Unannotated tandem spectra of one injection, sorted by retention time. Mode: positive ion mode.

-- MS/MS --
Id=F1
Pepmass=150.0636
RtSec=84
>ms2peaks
77.0381 : 20
95.0481 : 31
105.0340 : 100
106.0430 : 6
107.0527 : 2
150.0653 : 5

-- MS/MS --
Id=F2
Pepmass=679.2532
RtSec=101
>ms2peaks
243.1024 : 2
337.1075 : 50
338.1118 : 10
339.1120 : 1
365.1383 : 100
366.1422 : 25
367.1408 : 2

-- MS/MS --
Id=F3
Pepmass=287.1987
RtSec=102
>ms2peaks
123.0440 : 48
124.1119 : 12
139.0394 : 75
142.1227 : 100
143.1232 : 8
147.0445 : 25
161.0598 : 11
165.0540 : 6
196.9982 : 6
207.0693 : 8

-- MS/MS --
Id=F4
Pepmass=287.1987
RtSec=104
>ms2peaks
119.0513 : 7
123.0431 : 39
124.1114 : 10
139.0396 : 82
142.1229 : 100
147.0448 : 20
186.1150 : 7
207.0662 : 11
215.0240 : 7
215.0627 : 8

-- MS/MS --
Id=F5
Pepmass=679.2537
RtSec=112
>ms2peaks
138.0554 : 1
243.1007 : 2
337.1066 : 51
338.1103 : 12
339.1056 : 1
365.1391 : 100
366.1427 : 21
367.1433 : 4
622.0319 : 1

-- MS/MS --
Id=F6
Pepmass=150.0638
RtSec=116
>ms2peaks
77.0373 : 21
78.0430 : 2
95.0482 : 29
96.0526 : 2
99.0054 : 1
105.0345 : 100
106.0383 : 6
150.0656 : 2

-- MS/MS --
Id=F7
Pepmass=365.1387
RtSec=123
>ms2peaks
105.0331 : 5
120.0814 : 9
181.0510 : 6
195.0867 : 10
207.0541 : 7
233.0777 : 9
251.0836 : 13
277.0959 : 13
321.1272 : 13
365.1400 : 100

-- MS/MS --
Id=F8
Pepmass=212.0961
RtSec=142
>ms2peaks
77.0398 : 6
95.0486 : 14
105.0333 : 100
106.0381 : 7
110.0591 : 4
120.0813 : 4
138.0941 : 5
149.0604 : 39
150.0653 : 10
166.0881 : 16

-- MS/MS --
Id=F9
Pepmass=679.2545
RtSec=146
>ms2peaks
186.0791 : 1
243.1001 : 1
337.1079 : 45
338.1096 : 11
339.1086 : 1
365.0738 : 2
365.1390 : 100
366.0956 : 1
366.1438 : 25
367.1447 : 2

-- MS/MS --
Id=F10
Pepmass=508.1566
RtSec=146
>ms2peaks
86.0952 : 10
130.0843 : 8
133.0841 : 9
179.0495 : 34
195.0895 : 14
201.1255 : 100
202.1310 : 19
229.1191 : 13
330.1172 : 11
337.1086 : 29

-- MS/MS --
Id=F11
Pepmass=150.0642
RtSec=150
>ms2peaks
77.0377 : 20
95.0493 : 22
96.0533 : 2
105.0057 : 2
105.0341 : 100
106.0344 : 5
150.0666 : 3

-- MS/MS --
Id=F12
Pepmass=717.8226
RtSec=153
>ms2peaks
126.0552 : 18
138.0556 : 100
168.0670 : 52
186.0775 : 28
204.0886 : 49
230.1153 : 11
366.1429 : 28
589.3024 : 16
704.3654 : 48
705.3703 : 17

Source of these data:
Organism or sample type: Homo sapiens
Instrument: maXis
Preparation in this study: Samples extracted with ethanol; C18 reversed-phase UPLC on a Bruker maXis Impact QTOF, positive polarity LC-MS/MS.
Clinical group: healthy late preterm infant
Material: feces
Method: C18 RP-UPLC maXis Impact positive mode
